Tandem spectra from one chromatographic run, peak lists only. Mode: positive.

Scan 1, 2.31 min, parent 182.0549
+++, 30-100%: 95.0499 / 101.0061 / 102.9395 / 103.0539 / 104.0612 / 105.0694 / 105.0829 / 107.0505 / 118.0406 / 119.0493 / 120.0327 / 121.0707 / 126.8964 / 133.0688 / 134.0741 / 135.0431 / 136.0478 / 149.0615 / 150.0663 / 151.0811 / 165.0922
++, 10-30%: 101.9484 / 108.0476 / 113.9582 / 120.0589 / 121.0882 / 122.0736 / 124.0518 / 135.0763 / 137.8791 / 149.9993 / 166.0924
+, 0-10%: 118.1453

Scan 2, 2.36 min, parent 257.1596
+++, 30-100%: 135.0405 / 150.0686 / 165.0913 / 194.9187
++, 10-30%: 109.0658 / 116.9327 / 121.0620 / 129.0579 / 134.0696 / 157.0742 / 178.9066 / 198.9517 / 215.9148 / 216.8721

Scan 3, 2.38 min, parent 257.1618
+++, 30-100%: 101.8963 / 137.0741 / 149.9336 / 150.0734 / 165.0942 / 165.1141 / 198.8872 / 214.9275

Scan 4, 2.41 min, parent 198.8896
+++, 30-100%: 123.0298 / 134.9433 / 138.9569 / 140.9694 / 156.9559 / 162.0265 / 170.0789 / 174.9725 / 176.9711
++, 10-30%: 122.9525 / 156.9744

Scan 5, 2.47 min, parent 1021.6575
+++, 30-100%: 135.0058 / 607.1456 / 826.2360 / 919.6224 / 943.9766 / 944.0128 / 945.0186
++, 10-30%: 181.0582 / 480.7547 / 598.7838 / 602.7106 / 624.1675 / 715.6205 / 716.6591 / 723.6344
+, 0-10%: 978.5505

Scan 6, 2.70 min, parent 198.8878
+++, 30-100%: 96.9395 / 138.9515 / 156.9570 / 174.9711
++, 10-30%: 160.9921 / 175.0253 / 192.9868

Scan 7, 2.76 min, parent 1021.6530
+++, 30-100%: 101.0002 / 624.7097 / 757.9158 / 789.9948 / 943.9966 / 1002.9569
++, 10-30%: 597.8248 / 891.4626 / 943.9579 / 944.0485 / 944.9628 / 959.2902
+, 0-10%: 833.1958

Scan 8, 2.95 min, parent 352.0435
+++, 30-100%: 132.0847 / 179.9114 / 188.9683 / 189.0422 / 189.1022 / 205.0728 / 217.0968
++, 10-30%: 174.0864 / 250.0337
+, 0-10%: 213.2513 / 229.2557

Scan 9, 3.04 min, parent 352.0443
+++, 30-100%: 159.0582 / 160.0767 / 162.0922 / 174.0948 / 189.1023 / 217.0903 / 235.1039 / 272.8935
++, 10-30%: 108.0454 / 146.0571 / 190.1108 / 191.1110 / 291.0450

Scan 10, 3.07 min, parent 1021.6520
+++, 30-100%: 147.0089 / 174.0103 / 486.3609 / 626.7108 / 743.0637 / 795.6602 / 798.9196 / 854.6694 / 944.0016 / 944.9902
++, 10-30%: 375.1366 / 400.4001 / 514.8259 / 597.6786 / 626.9450 / 642.6248 / 744.6432 / 872.7775 / 876.7626 / 879.1215 / 915.3180 / 945.9845 / 1003.9086
+, 0-10%: 510.9699

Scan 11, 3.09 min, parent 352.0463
+++, 30-100%: 131.0694 / 133.0543 / 134.0571 / 145.1640 / 146.0647 / 158.0586 / 159.0661 / 160.0738 / 161.0861 / 170.8847 / 170.9966 / 172.0836 / 174.0873 / 187.8022 / 189.0965 / 191.1157 / 203.8153 / 217.0974 / 218.0933 / 222.9313
++, 10-30%: 174.1865 / 217.2740 / 218.1345 / 222.9076
+, 0-10%: 161.2043

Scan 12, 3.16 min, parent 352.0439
+++, 30-100%: 160.0761 / 174.0919 / 189.1049 / 217.0958
++, 10-30%: 100.9902 / 115.0551 / 119.0862 / 121.0336 / 130.0003 / 132.0529 / 132.0757 / 134.0614 / 146.0595 / 146.0922 / 146.1608 / 148.0778 / 149.0843 / 155.9985 / 156.0830 / 158.0645 / 164.9301 / 165.0246 / 172.0753 / 184.9519 / 188.0695 / 191.1196 / 212.8957 / 214.9450 / 218.1021 / 235.0280 / 235.0982 / 236.1063 / 252.9310 / 269.8743 / 316.1754 / 332.8492

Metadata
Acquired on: maXis
Run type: standard
Material: natural product library compound MLS001049027
Method: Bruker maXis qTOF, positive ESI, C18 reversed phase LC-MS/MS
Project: NIH Natural Products Library
